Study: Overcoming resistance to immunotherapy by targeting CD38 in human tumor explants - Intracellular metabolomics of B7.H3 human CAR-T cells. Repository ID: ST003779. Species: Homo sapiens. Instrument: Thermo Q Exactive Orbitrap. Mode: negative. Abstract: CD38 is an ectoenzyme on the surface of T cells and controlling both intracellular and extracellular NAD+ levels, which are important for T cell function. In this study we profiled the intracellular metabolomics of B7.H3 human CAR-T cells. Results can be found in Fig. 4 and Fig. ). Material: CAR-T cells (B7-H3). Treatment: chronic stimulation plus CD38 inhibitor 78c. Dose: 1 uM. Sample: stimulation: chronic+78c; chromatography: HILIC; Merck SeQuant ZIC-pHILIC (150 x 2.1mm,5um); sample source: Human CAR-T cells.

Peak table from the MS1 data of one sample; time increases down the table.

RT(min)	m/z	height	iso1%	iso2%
16.48	94.993	4.9e5	-	-
16.48	250.947	4.4e5	-	-
16.52	208.934	5.6e5	-	-
16.68	95.980	7.5e5	-	-
16.72	94.993	5.1e5	-	-
16.78	237.124	6.4e5	-	-
16.78	96.969	4.8e5	-	-
16.78	286.911	2.7e5	-	-
16.86	116.928	5.1e5	-	-
16.86	154.959	2.8e5	-	-
16.94	94.993	5.4e5	-	-
16.94	360.888	1.7e5	-	-
16.96	96.977	4.9e5	-	-
17.02	94.993	5.4e5	-	-
17.06	180.958	1.7e5	-	-
17.14	94.993	5.5e5	-	-
17.20	313.930	2.3e5	-	-
17.22	116.959	1.9e5	-	-
17.24	354.878	2.1e5	-	-
17.28	122.967	3.3e5	-	-
17.32	254.918	2.4e5	-	-
17.34	172.970	4.3e5	-	-
17.34	204.913	3.3e5	-	-
17.34	376.860	2.0e5	-	-
17.40	94.993	6.2e5	-	-
17.44	310.877	4.6e5	-	-
17.52	80.012	1.5e6	-	-
17.54	163.072	3.3e5	-	-
17.54	194.952	1.9e5	-	-
17.56	726.749	2.0e5	-	-
17.56	640.780	1.8e5	-	-
17.56	373.885	1.6e5	-	-
17.58	96.988	1.0e6	-	-
17.58	96.970	5.1e5	-	-
17.60	134.985	2.5e5	-	-
17.62	683.775	2.2e5	-	-
17.64	105.019	1.6e5	-	-
17.66	266.928	5.0e5	-	-
17.66	294.919	4.3e5	-	-
17.66	81.015	2.4e5	-	-
17.66	346.914	2.3e5	-	-
17.66	558.816	2.0e5	-	-
17.68	240.949	2.5e5	-	-
17.68	438.864	2.5e5	-	-
17.71	95.980	6.8e5	-	-
17.71	719.430	5.8e5	-	-
17.71	896.039	3.0e5	-	-
17.73	246.897	6.2e5	-	-
17.73	208.953	4.1e5	-	-
17.73	171.012	2.8e5	-	-
17.75	124.001	1.6e6	-	-
17.75	944.023	1.4e6	-	-
17.75	207.953	8.2e5	-	-
17.75	124.971	7.4e5	-	-
17.75	416.898	6.5e5	-	-
17.75	888.042	6.1e5	-	-
17.75	384.875	5.6e5	-	-
17.75	188.948	4.4e5	-	-
17.75	244.905	4.4e5	-	-
17.75	163.994	4.2e5	-	-
17.75	120.972	4.2e5	-	-
17.77	294.920	1.2e6	-	-
17.77	789.740	1.1e6	-	-
17.77	310.934	8.0e5	-	-
17.77	944.359	7.6e5	-	-
17.77	183.983	6.8e5	-	-
17.77	909.711	6.1e5	-	-
17.77	185.975	5.4e5	-	-
17.77	286.890	5.4e5	-	-
17.77	163.014	5.3e5	-	-
17.77	966.347	4.9e5	-	-
17.77	229.023	4.5e5	-	-
17.77	417.861	4.4e5	-	-
17.77	408.854	4.3e5	-	-
17.77	168.973	3.8e5	-	-
17.77	403.875	3.3e5	-	-
17.77	162.982	2.8e5	-	-
17.79	749.763	1.3e6	-	-
17.79	313.917	1.3e6	-	-
17.79	855.728	7.2e5	-	-
17.79	909.034	6.8e5	141	-
17.79	972.684	6.2e5	-	-
17.79	70.312	4.9e5	-	-
17.79	188.930	4.6e5	-	-
17.79	540.818	4.3e5	-	-
17.79	360.892	4.2e5	-	-
17.79	369.385	3.9e5	-	-
17.79	91.740	2.9e5	-	-
17.79	72.534	2.1e5	-	-
17.81	303.908	1.3e6	-	-
17.81	454.351	8.9e5	74	-
17.81	354.892	7.1e5	-	-
17.81	873.714	6.3e5	-	-
17.81	746.753	6.0e5	-	-
17.81	984.175	5.6e5	-	-
17.81	352.861	5.4e5	-	-
17.81	102.990	4.9e5	-	-
17.81	211.952	3.9e5	-	-
17.81	830.738	3.7e5	-	-
17.81	83.725	3.5e5	-	-
